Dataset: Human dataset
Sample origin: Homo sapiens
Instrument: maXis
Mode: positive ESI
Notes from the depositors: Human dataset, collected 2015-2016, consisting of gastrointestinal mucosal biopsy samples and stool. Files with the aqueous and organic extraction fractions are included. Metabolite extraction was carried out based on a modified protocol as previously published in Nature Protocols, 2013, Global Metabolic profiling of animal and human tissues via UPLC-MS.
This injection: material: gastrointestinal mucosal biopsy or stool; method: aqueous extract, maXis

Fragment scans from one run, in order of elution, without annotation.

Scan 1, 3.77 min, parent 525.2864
m/e | Int.
525.287 | 999
468.232 | 55
462.703 | 38
419.218 | 41
377.736 | 39
338.670 | 38
329.187 | 54
315.126 | 41
297.164 | 38
284.185 | 48
275.132 | 40
273.268 | 42
265.119 | 55
263.129 | 50
258.152 | 56
237.124 | 69
231.112 | 42
226.154 | 48
218.054 | 38
215.097 | 49
213.083 | 47
209.090 | 44
183.157 | 68
183.022 | 43
181.054 | 47
172.115 | 42
159.094 | 37
156.079 | 38
155.082 | 57
143.119 | 76
136.075 | 85
129.129 | 36
129.102 | 155
127.052 | 44
120.082 | 80
110.069 | 56

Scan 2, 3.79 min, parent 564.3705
m/e | Int.
564.363 | 45
548.349 | 49
547.342 | 228
545.852 | 45
521.847 | 45
479.249 | 62
448.252 | 45
441.265 | 54
415.268 | 80
397.247 | 60
371.230 | 79
351.136 | 47
314.141 | 45
309.200 | 52
266.168 | 71
265.171 | 107
227.113 | 56
221.143 | 173
215.150 | 52
201.120 | 54
201.084 | 61
195.118 | 61
181.143 | 57
179.119 | 45
178.117 | 86
177.116 | 653
175.103 | 90
167.125 | 45
159.107 | 49
155.084 | 78
146.069 | 67
134.092 | 68
133.088 | 999
129.104 | 82
125.069 | 63
120.082 | 84

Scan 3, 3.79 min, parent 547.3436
m/e | Int.
508.390 | 93
485.285 | 110
456.228 | 109
410.232 | 101
371.921 | 122
365.144 | 124
351.167 | 89
332.140 | 94
316.152 | 89
315.179 | 128
298.154 | 108
295.173 | 91
257.014 | 91
244.144 | 90
241.092 | 104
240.140 | 131
240.097 | 110
239.150 | 111
227.105 | 104
226.122 | 128
209.103 | 154
207.115 | 100
187.083 | 90
177.116 | 597
173.129 | 113
169.133 | 115
166.089 | 115
152.063 | 98
148.067 | 88
133.089 | 999
131.077 | 108
130.105 | 206
130.049 | 104
129.107 | 369
120.081 | 125
110.076 | 149

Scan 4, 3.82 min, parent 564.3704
m/e | Int.
556.304 | 36
549.358 | 31
548.354 | 88
547.344 | 126
529.311 | 31
337.215 | 35
327.221 | 62
284.166 | 34
284.140 | 42
283.188 | 34
265.163 | 75
239.165 | 67
237.143 | 51
227.120 | 37
222.150 | 31
221.142 | 132
219.128 | 36
213.088 | 50
211.149 | 42
202.120 | 32
199.109 | 37
178.117 | 64
177.115 | 596
175.102 | 78
161.121 | 35
159.093 | 34
159.081 | 30
157.084 | 36
152.060 | 31
135.104 | 38
134.095 | 57
133.089 | 999
131.070 | 61
129.105 | 94
120.079 | 57
110.073 | 38

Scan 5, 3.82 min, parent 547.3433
m/e | Int.
453.718 | 67
407.395 | 65
366.189 | 94
341.196 | 62
323.194 | 60
297.162 | 72
294.211 | 64
294.166 | 71
258.140 | 64
254.158 | 61
240.139 | 104
214.094 | 75
213.087 | 60
189.119 | 74
185.096 | 60
182.135 | 79
178.116 | 102
177.114 | 332
167.079 | 64
159.094 | 72
159.076 | 66
155.090 | 68
141.105 | 78
136.075 | 93
134.093 | 106
133.089 | 999
131.084 | 105
129.104 | 83
129.072 | 77
120.082 | 93
117.090 | 65
113.073 | 73
110.075 | 97
106.052 | 66
103.058 | 70
102.056 | 90

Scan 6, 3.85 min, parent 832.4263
m/e | Int.
824.943 | 145
723.394 | 134
611.354 | 128
593.322 | 171
585.230 | 125
568.282 | 125
540.309 | 148
498.267 | 337
377.144 | 257
368.150 | 130
326.177 | 205
325.182 | 152
315.200 | 685
298.201 | 176
297.196 | 311
280.170 | 117
269.125 | 156
256.165 | 235
244.131 | 117
230.154 | 125
227.101 | 346
227.065 | 138
226.116 | 399
217.129 | 150
216.135 | 445
199.108 | 473
198.122 | 215
197.128 | 159
187.069 | 135
185.090 | 120
159.076 | 146
130.107 | 149
129.102 | 999
120.059 | 137
115.087 | 122
111.094 | 120

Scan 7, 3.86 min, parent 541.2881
m/e | Int.
528.251 | 53
524.283 | 64
485.248 | 62
484.743 | 128
449.205 | 60
431.200 | 55
423.234 | 246
348.160 | 60
326.180 | 94
299.139 | 68
298.141 | 175
286.189 | 50
282.182 | 73
270.146 | 70
268.168 | 96
255.144 | 171
249.120 | 86
240.170 | 49
231.108 | 60
211.143 | 85
208.105 | 59
201.087 | 114
199.108 | 71
183.149 | 127
173.087 | 93
171.112 | 61
169.097 | 487
159.090 | 49
157.077 | 115
156.077 | 999
155.082 | 53
141.102 | 293
129.101 | 66
120.080 | 74
110.069 | 352
102.054 | 69

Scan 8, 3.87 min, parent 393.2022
m/e | Int.
393.200 | 136
382.155 | 113
376.193 | 103
370.198 | 114
359.148 | 119
341.176 | 150
327.158 | 102
282.122 | 108
257.140 | 208
235.116 | 236
225.100 | 168
219.109 | 107
217.089 | 111
213.124 | 167
212.119 | 103
207.125 | 217
205.117 | 138
198.094 | 120
197.107 | 109
195.088 | 480
191.120 | 104
179.092 | 110
168.117 | 118
167.092 | 118
166.063 | 119
162.101 | 215
159.074 | 145
149.016 | 187
147.116 | 112
129.099 | 210
122.068 | 109
121.084 | 110
120.080 | 983
111.071 | 112
110.070 | 999
103.053 | 408

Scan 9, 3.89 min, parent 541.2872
m/e | Int.
524.263 | 81
488.258 | 88
485.245 | 155
484.752 | 173
423.232 | 282
417.211 | 113
369.204 | 85
360.150 | 74
326.176 | 83
298.138 | 302
277.117 | 133
270.149 | 176
268.164 | 168
256.148 | 77
255.147 | 365
249.121 | 105
231.106 | 86
227.105 | 82
213.087 | 89
212.139 | 103
211.143 | 144
201.090 | 176
186.117 | 81
183.149 | 127
173.091 | 192
169.099 | 625
157.080 | 93
156.076 | 999
148.063 | 84
142.103 | 85
141.102 | 449
136.075 | 89
126.056 | 74
120.079 | 183
110.070 | 595
98.061 | 76

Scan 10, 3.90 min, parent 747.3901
m/e | Int.
741.397 | 274
740.461 | 311
740.388 | 897
695.325 | 235
688.395 | 368
613.822 | 269
612.288 | 227
589.312 | 269
493.283 | 354
492.282 | 554
466.230 | 378
464.285 | 255
427.165 | 233
424.283 | 260
393.210 | 492
371.216 | 289
370.705 | 463
357.204 | 319
324.173 | 228
324.149 | 230
268.127 | 237
265.113 | 282
252.133 | 307
250.117 | 428
240.132 | 232
237.126 | 289
234.108 | 237
230.150 | 525
227.103 | 507
199.108 | 277
173.129 | 274
169.132 | 359
167.078 | 232
155.080 | 373
136.078 | 270
129.102 | 999

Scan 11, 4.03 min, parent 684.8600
m/e | Int.
684.868 | 495
657.350 | 199
622.021 | 240
611.837 | 167
578.337 | 174
566.361 | 598
548.348 | 318
498.791 | 194
469.312 | 246
467.294 | 361
430.193 | 613
413.168 | 175
374.167 | 289
356.157 | 190
355.167 | 264
340.206 | 193
339.204 | 349
337.153 | 228
311.206 | 299
246.134 | 254
245.128 | 664
238.123 | 184
227.102 | 587
226.119 | 999
218.133 | 173
217.132 | 929
204.097 | 430
199.109 | 706
195.107 | 216
187.071 | 252
186.087 | 297
155.081 | 262
129.101 | 563
126.051 | 170
120.080 | 329
110.069 | 227

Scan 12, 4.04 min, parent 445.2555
m/e | Int.
365.239 | 206
364.237 | 253
354.243 | 253
330.129 | 388
315.147 | 246
312.152 | 261
307.223 | 211
289.061 | 210
283.176 | 472
279.146 | 206
266.165 | 200
251.144 | 452
246.189 | 233
229.118 | 277
226.157 | 266
223.156 | 458
215.097 | 248
213.086 | 999
209.126 | 204
201.124 | 230
193.136 | 213
191.083 | 942
187.109 | 529
185.092 | 460
183.114 | 290
178.132 | 204
173.125 | 381
169.100 | 210
153.139 | 211
152.080 | 204
147.111 | 215
143.081 | 866
129.102 | 866
127.085 | 217
111.075 | 251
110.069 | 663

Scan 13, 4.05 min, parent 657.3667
m/e | Int.
657.364 | 999
583.664 | 15
484.272 | 17
480.246 | 14
479.299 | 13
470.247 | 14
386.181 | 13
355.201 | 15
307.139 | 13
287.165 | 16
268.171 | 18
244.141 | 21
244.094 | 15
241.087 | 21
227.099 | 14
210.132 | 14
210.092 | 14
207.089 | 15
202.124 | 15
200.143 | 13
200.114 | 13
199.111 | 21
197.131 | 18
183.110 | 18
177.111 | 20
173.082 | 14
159.095 | 16
155.082 | 14
147.100 | 21
141.101 | 18
136.065 | 24
129.101 | 53
120.078 | 21
115.085 | 15
110.068 | 48
102.058 | 20

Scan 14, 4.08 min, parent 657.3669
m/e | Int.
657.365 | 999
654.855 | 40
647.327 | 42
634.861 | 43
614.307 | 41
611.859 | 37
576.284 | 34
546.246 | 42
537.772 | 36
450.184 | 41
417.754 | 34
399.210 | 37
373.702 | 35
356.133 | 37
341.158 | 40
317.678 | 36
313.213 | 44
291.152 | 35
257.885 | 37
244.124 | 39
244.088 | 49
240.134 | 40
215.141 | 59
213.084 | 39
186.092 | 59
183.152 | 34
171.119 | 77
169.097 | 70
167.119 | 41
141.106 | 56
136.077 | 49
129.102 | 118
123.095 | 39
110.068 | 54
102.057 | 53
102.023 | 34

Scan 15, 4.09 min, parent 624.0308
m/e | Int.
624.032 | 25
622.029 | 999
558.018 | 47
541.007 | 22
540.006 | 119
477.988 | 58
475.992 | 38
455.985 | 24
415.970 | 25
413.975 | 32
393.969 | 37
351.958 | 22
331.952 | 31

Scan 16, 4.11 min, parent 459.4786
m/e | Int.
441.191 | 115
400.165 | 118
285.134 | 207
284.148 | 87
283.143 | 145
282.119 | 143
263.103 | 110
258.143 | 81
257.138 | 170
237.123 | 375
235.118 | 407
233.123 | 90
225.099 | 110
216.097 | 97
212.120 | 93
207.124 | 149
200.104 | 109
198.084 | 86
197.107 | 99
195.086 | 146
193.099 | 111
192.100 | 154
179.091 | 132
174.091 | 111
166.061 | 257
162.103 | 90
147.113 | 174
138.068 | 91
137.080 | 105
136.076 | 999
130.086 | 179
129.102 | 102
121.083 | 81
120.081 | 634
110.070 | 952
101.068 | 95

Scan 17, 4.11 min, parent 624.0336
m/e | Int.
624.032 | 24
622.029 | 999
558.017 | 57
541.007 | 25
540.007 | 140
477.987 | 67
475.991 | 34
455.986 | 44
415.972 | 27
413.976 | 26
393.971 | 41

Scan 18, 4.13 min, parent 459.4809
m/e | Int.
400.159 | 99
397.664 | 99
382.188 | 102
382.144 | 128
369.172 | 122
357.216 | 102
353.153 | 116
285.133 | 158
284.144 | 96
283.140 | 94
257.141 | 150
253.092 | 116
246.182 | 122
237.123 | 357
235.116 | 229
225.100 | 106
212.115 | 100
207.122 | 196
197.101 | 111
195.089 | 110
193.104 | 133
174.090 | 122
166.061 | 187
162.098 | 92
159.109 | 152
147.109 | 102
137.077 | 102
136.074 | 999
135.068 | 94
130.084 | 100
129.101 | 170
120.080 | 519
119.053 | 122
111.074 | 132
110.071 | 979
107.050 | 106

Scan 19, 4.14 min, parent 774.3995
m/e | Int.
774.407 | 921
660.338 | 264
659.350 | 543
642.335 | 205
641.322 | 232
631.355 | 208
558.292 | 258
546.252 | 304
531.316 | 167
530.291 | 227
528.242 | 296
473.239 | 202
449.204 | 165
445.209 | 466
437.209 | 174
412.228 | 366
411.223 | 999
393.203 | 241
348.167 | 194
348.146 | 240
299.143 | 200
298.142 | 675
282.179 | 338
249.120 | 247
227.104 | 286
213.099 | 159
211.143 | 338
201.090 | 174
199.108 | 349
197.130 | 186
183.148 | 380
169.126 | 187
169.096 | 318
155.081 | 310
129.103 | 473
120.083 | 160

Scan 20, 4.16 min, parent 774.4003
m/e | Int.
774.396 | 588
659.338 | 335
641.331 | 352
631.341 | 185
558.292 | 236
546.259 | 237
530.299 | 159
528.245 | 254
494.260 | 153
446.209 | 238
445.208 | 197
437.201 | 269
417.221 | 266
411.222 | 355
318.142 | 169
312.212 | 210
299.144 | 169
298.140 | 999
283.180 | 175
282.186 | 253
264.172 | 198
227.106 | 213
226.115 | 171
211.146 | 335
204.085 | 170
201.124 | 145
201.085 | 146
199.106 | 302
183.153 | 254
170.097 | 160
155.077 | 148
141.102 | 141
136.074 | 210
129.102 | 327
127.085 | 185
116.071 | 171

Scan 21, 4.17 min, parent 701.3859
m/e | Int.
701.391 | 999
691.055 | 53
644.002 | 51
583.332 | 51
571.202 | 47
568.301 | 63
511.908 | 56
440.229 | 47
439.208 | 48
432.732 | 50
403.188 | 55
397.258 | 61
363.683 | 71
346.984 | 47
337.208 | 47
328.173 | 55
310.214 | 82
288.092 | 46
245.079 | 68
226.113 | 54
215.111 | 57
211.140 | 144
199.109 | 154
197.122 | 77
195.118 | 49
185.095 | 60
177.100 | 56
167.089 | 53
155.080 | 69
147.077 | 47
133.082 | 62
130.111 | 47
129.104 | 190
120.079 | 177
110.073 | 62
101.075 | 53

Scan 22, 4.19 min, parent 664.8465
m/e | Int.
659.380 | 160
622.028 | 981
543.297 | 181
533.286 | 197
529.247 | 156
458.181 | 158
436.150 | 156
430.229 | 161
382.207 | 156
343.169 | 189
329.141 | 332
311.148 | 171
297.197 | 163
289.041 | 147
263.131 | 148
254.137 | 147
226.153 | 231
214.117 | 365
213.086 | 301
201.114 | 228
197.093 | 223
187.103 | 248
186.124 | 999
183.082 | 184
175.114 | 148
171.110 | 147
169.131 | 171
169.094 | 214
166.091 | 218
141.101 | 189
129.099 | 306
120.078 | 355
116.071 | 344
115.082 | 225
112.088 | 179
110.071 | 223

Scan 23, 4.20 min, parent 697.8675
m/e | Int.
640.291 | 197
625.778 | 214
623.825 | 221
613.304 | 205
583.337 | 271
536.403 | 219
474.749 | 193
466.268 | 193
437.218 | 226
421.174 | 238
410.191 | 231
390.234 | 243
259.093 | 288
256.100 | 257
243.136 | 288
240.150 | 240
231.097 | 245
230.151 | 352
218.148 | 442
215.133 | 340
205.098 | 193
201.123 | 243
200.102 | 240
197.128 | 523
187.145 | 321
171.119 | 216
169.131 | 749
167.122 | 271
167.077 | 266
159.088 | 209
141.099 | 285
129.102 | 999
120.082 | 233
113.075 | 255
110.984 | 205
110.071 | 278

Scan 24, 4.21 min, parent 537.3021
m/e | Int.
474.271 | 190
469.317 | 182
411.235 | 372
395.166 | 213
389.247 | 190
372.229 | 201
356.230 | 278
343.234 | 182
340.191 | 180
337.152 | 198
309.190 | 251
295.164 | 194
268.172 | 207
255.148 | 215
245.130 | 219
244.136 | 330
242.185 | 439
227.105 | 295
226.117 | 393
215.138 | 203
214.120 | 217
211.143 | 194
209.088 | 192
204.094 | 245
201.122 | 305
200.105 | 338
199.109 | 460
188.064 | 213
187.071 | 280
186.083 | 186
155.085 | 186
147.116 | 180
129.102 | 999
129.063 | 236
116.068 | 215
110.073 | 232

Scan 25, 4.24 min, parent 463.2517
m/e | Int.
463.252 | 150
441.198 | 141
400.167 | 166
369.167 | 202
360.151 | 120
355.182 | 223
332.152 | 208
285.135 | 147
283.143 | 215
282.121 | 122
245.128 | 456
238.123 | 135
237.121 | 443
235.116 | 326
225.098 | 141
219.137 | 379
218.135 | 211
217.133 | 999
212.122 | 236
208.122 | 143
207.119 | 444
195.087 | 125
193.098 | 166
192.101 | 209
173.129 | 181
167.087 | 120
166.059 | 143
162.096 | 139
136.074 | 556
132.100 | 122
130.085 | 160
129.102 | 136
121.083 | 183
120.081 | 929
116.074 | 152
110.070 | 722

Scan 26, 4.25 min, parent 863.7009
m/e | Int.
794.442 | 166
651.573 | 164
622.031 | 199
552.316 | 229
453.240 | 231
446.222 | 170
398.239 | 229
373.210 | 181
356.197 | 216
355.204 | 174
353.137 | 174
342.210 | 220
325.192 | 294
315.205 | 175
285.171 | 174
273.160 | 260
272.161 | 469
258.105 | 177
227.134 | 192
227.099 | 186
226.157 | 210
224.101 | 186
217.137 | 201
216.131 | 343
212.139 | 216
212.113 | 257
211.144 | 259
201.126 | 615
199.107 | 170
186.088 | 190
183.152 | 358
173.129 | 999
173.090 | 286
171.121 | 235
129.101 | 338
101.069 | 177

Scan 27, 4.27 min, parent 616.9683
m/e | Int.
614.323 | 67
604.330 | 114
597.277 | 73
540.012 | 150
525.243 | 76
497.209 | 66
489.719 | 70
477.978 | 65
476.704 | 75
432.205 | 88
401.171 | 64
400.159 | 81
394.182 | 64
382.191 | 115
266.119 | 78
265.117 | 219
257.135 | 85
246.180 | 101
238.126 | 122
237.124 | 999
236.121 | 90
235.117 | 255
225.102 | 84
219.117 | 64
207.121 | 156
195.092 | 108
193.098 | 140
192.102 | 133
166.061 | 218
147.112 | 77
138.069 | 59
136.077 | 363
130.083 | 153
129.101 | 163
120.079 | 222
110.070 | 553

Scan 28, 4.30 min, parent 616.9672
m/e | Int.
540.008 | 455
467.696 | 231
441.271 | 195
432.191 | 217
388.689 | 268
364.172 | 217
355.129 | 242
353.217 | 197
328.131 | 227
286.142 | 201
285.132 | 223
265.112 | 331
240.134 | 274
238.128 | 307
237.122 | 999
235.115 | 473
221.097 | 215
213.084 | 262
207.120 | 260
201.118 | 207
199.106 | 215
198.082 | 205
197.100 | 254
193.095 | 215
186.093 | 231
166.064 | 270
162.105 | 260
159.095 | 337
159.078 | 213
147.114 | 278
136.074 | 420
130.083 | 266
129.104 | 510
120.081 | 368
116.074 | 209
110.070 | 493

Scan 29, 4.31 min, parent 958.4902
m/e | Int.
884.489 | 259
688.388 | 320
687.304 | 219
629.343 | 230
628.312 | 375
627.303 | 703
566.286 | 211
530.248 | 279
492.276 | 958
484.228 | 274
474.263 | 216
473.224 | 463
469.235 | 252
438.239 | 293
399.155 | 211
393.205 | 290
388.199 | 216
340.181 | 437
323.171 | 274
312.152 | 204
305.133 | 754
295.174 | 245
288.129 | 207
287.127 | 550
270.146 | 207
265.123 | 226
263.139 | 207
227.104 | 243
186.068 | 238
169.095 | 485
162.077 | 216
156.069 | 209
155.080 | 341
136.072 | 334
129.105 | 999
120.079 | 288

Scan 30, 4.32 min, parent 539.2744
m/e | Int.
497.211 | 96
485.206 | 94
480.224 | 172
437.228 | 97
426.207 | 95
402.185 | 97
389.712 | 98
380.196 | 96
322.172 | 110
305.184 | 98
263.140 | 107
260.091 | 153
237.125 | 137
231.091 | 106
229.123 | 142
227.093 | 101
223.157 | 138
213.136 | 98
213.049 | 106
212.138 | 96
210.107 | 140
209.106 | 172
201.120 | 112
187.106 | 101
181.108 | 131
180.071 | 142
173.129 | 145
171.115 | 105
155.083 | 123
152.068 | 117
132.100 | 94
129.102 | 636
120.080 | 999
110.072 | 350
103.054 | 122
101.069 | 111

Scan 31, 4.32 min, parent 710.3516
m/e | Int.
598.256 | 200
539.931 | 187
489.199 | 228
473.211 | 203
466.267 | 184
444.201 | 190
371.221 | 170
344.159 | 187
303.144 | 165
260.196 | 162
250.109 | 246
249.108 | 999
244.097 | 330
243.150 | 184
242.150 | 749
240.100 | 228
239.109 | 177
237.133 | 214
232.075 | 195
231.096 | 209
226.084 | 168
225.123 | 363
216.094 | 162
215.049 | 235
214.061 | 262
208.093 | 197
204.085 | 190
201.121 | 222
201.069 | 165
187.053 | 206
148.061 | 470
131.116 | 497
130.043 | 162
129.101 | 370
120.080 | 336
102.052 | 231

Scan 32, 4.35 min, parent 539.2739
m/e | Int.
494.204 | 134
433.178 | 136
411.485 | 139
385.108 | 153
382.227 | 139
376.142 | 134
362.222 | 151
305.173 | 172
298.152 | 136
295.195 | 134
288.132 | 243
286.156 | 174
285.107 | 141
283.145 | 155
260.083 | 134
241.113 | 256
235.114 | 134
229.102 | 147
226.156 | 243
224.172 | 138
209.133 | 151
207.139 | 214
186.124 | 168
185.129 | 168
181.105 | 233
176.109 | 214
173.129 | 185
165.103 | 138
148.069 | 178
148.052 | 145
147.112 | 138
129.100 | 338
127.093 | 147
120.080 | 999
110.073 | 279
101.075 | 159

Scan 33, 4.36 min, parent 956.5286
m/e | Int.
956.537 | 462
956.518 | 254
912.415 | 210
790.904 | 198
670.430 | 217
666.359 | 257
627.333 | 386
627.303 | 418
612.788 | 205
610.319 | 225
609.322 | 232
582.319 | 242
549.292 | 222
492.276 | 261
488.718 | 203
447.708 | 208
439.255 | 496
431.248 | 203
411.180 | 217
340.184 | 999
337.132 | 232
330.213 | 303
315.195 | 188
282.148 | 186
274.136 | 188
241.117 | 252
231.103 | 188
228.181 | 193
199.115 | 195
186.093 | 213
169.102 | 210
147.129 | 220
136.078 | 188
120.083 | 320
116.069 | 232
110.066 | 186

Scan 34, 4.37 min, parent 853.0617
m/e | Int.
838.441 | 266
768.898 | 368
701.389 | 343
644.036 | 268
588.318 | 260
485.236 | 824
467.223 | 268
467.117 | 316
466.137 | 278
465.129 | 999
449.225 | 332
431.133 | 532
408.110 | 467
402.244 | 476
357.181 | 384
356.184 | 266
342.139 | 260
339.166 | 324
323.168 | 293
305.098 | 997
293.079 | 270
292.079 | 916
258.090 | 407
256.130 | 422
238.118 | 345
235.059 | 270
185.088 | 305
175.119 | 401
169.100 | 270
168.082 | 282
157.099 | 322
146.061 | 285
120.079 | 355
110.071 | 318
106.046 | 363
104.051 | 494

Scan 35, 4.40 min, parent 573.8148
m/e | Int.
573.814 | 999
568.283 | 354
544.297 | 183
543.297 | 178
540.281 | 190
517.772 | 524
517.274 | 503
496.304 | 243
474.260 | 154
442.207 | 154
437.780 | 216
437.752 | 195
429.217 | 247
425.229 | 200
381.220 | 253
360.706 | 188
332.156 | 180
326.178 | 159
320.177 | 236
312.155 | 175
304.177 | 155
299.677 | 170
299.175 | 249
293.162 | 243
235.108 | 199
226.122 | 154
219.130 | 292
218.139 | 214
217.137 | 357
148.075 | 154
144.063 | 261
143.113 | 190
132.103 | 171
129.102 | 538
120.080 | 210
116.071 | 178

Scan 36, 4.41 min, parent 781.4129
m/e | Int.
742.916 | 232
693.355 | 156
633.329 | 165
622.022 | 158
597.348 | 161
566.371 | 154
530.298 | 165
493.216 | 167
454.265 | 156
439.203 | 194
437.199 | 529
419.190 | 160
375.175 | 174
366.285 | 165
359.199 | 183
322.202 | 154
319.145 | 172
318.132 | 283
311.124 | 149
283.116 | 174
242.150 | 174
228.111 | 165
227.104 | 415
226.121 | 296
217.083 | 219
216.101 | 196
209.097 | 149
199.107 | 999
198.127 | 194
197.126 | 178
195.114 | 180
185.095 | 201
169.131 | 180
136.075 | 279
129.103 | 352
110.070 | 209

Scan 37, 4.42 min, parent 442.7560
m/e | Int.
344.145 | 280
314.155 | 250
309.186 | 216
298.169 | 207
293.785 | 192
284.162 | 201
283.174 | 242
265.167 | 235
248.139 | 208
247.188 | 222
246.185 | 295
230.118 | 192
229.122 | 619
228.136 | 201
226.157 | 332
214.098 | 180
213.088 | 811
212.111 | 176
202.119 | 178
201.121 | 877
200.140 | 379
196.112 | 240
191.087 | 364
185.093 | 378
183.113 | 267
173.131 | 212
168.110 | 195
155.081 | 336
152.060 | 203
147.109 | 338
143.080 | 999
130.111 | 205
130.084 | 225
129.102 | 975
127.087 | 218
104.051 | 240

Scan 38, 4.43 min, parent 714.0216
m/e | Int.
643.408 | 104
642.400 | 135
578.809 | 125
493.207 | 103
471.329 | 350
456.211 | 111
446.224 | 121
407.157 | 148
383.197 | 108
364.149 | 232
346.134 | 189
292.129 | 134
284.124 | 290
277.117 | 641
263.106 | 101
256.166 | 138
250.127 | 272
249.123 | 999
246.179 | 115
240.134 | 104
235.106 | 225
231.111 | 164
229.121 | 149
226.155 | 440
213.088 | 246
207.111 | 309
186.089 | 141
177.104 | 108
173.053 | 110
171.111 | 134
147.113 | 144
136.073 | 115
129.102 | 317
121.081 | 102
120.080 | 838
115.088 | 180

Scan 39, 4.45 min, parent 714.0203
m/e | Int.
642.399 | 151
578.827 | 105
578.310 | 103
535.249 | 93
520.226 | 100
508.215 | 98
472.327 | 101
471.332 | 235
407.152 | 101
374.271 | 128
364.154 | 204
355.194 | 107
352.204 | 97
346.142 | 219
320.121 | 177
303.110 | 105
300.135 | 109
284.123 | 378
277.118 | 341
250.127 | 250
249.122 | 648
235.108 | 246
233.132 | 100
227.157 | 117
226.155 | 389
217.089 | 115
213.088 | 304
208.110 | 101
207.113 | 541
201.123 | 167
187.103 | 92
185.092 | 200
136.078 | 111
129.102 | 245
121.083 | 161
120.080 | 999

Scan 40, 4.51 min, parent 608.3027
m/e | Int.
537.245 | 181
505.671 | 191
457.226 | 191
455.222 | 207
409.274 | 203
385.196 | 185
384.189 | 409
361.230 | 185
322.199 | 281
322.178 | 215
269.121 | 303
242.150 | 606
235.096 | 217
233.163 | 261
229.120 | 261
226.159 | 191
223.157 | 189
221.104 | 231
213.082 | 331
212.096 | 203
209.106 | 207
197.131 | 315
195.082 | 195
191.117 | 445
187.107 | 245
171.113 | 999
159.087 | 207
157.062 | 223
143.121 | 213
141.065 | 187
136.075 | 203
130.107 | 243
129.102 | 345
120.079 | 921
116.063 | 215
110.072 | 604
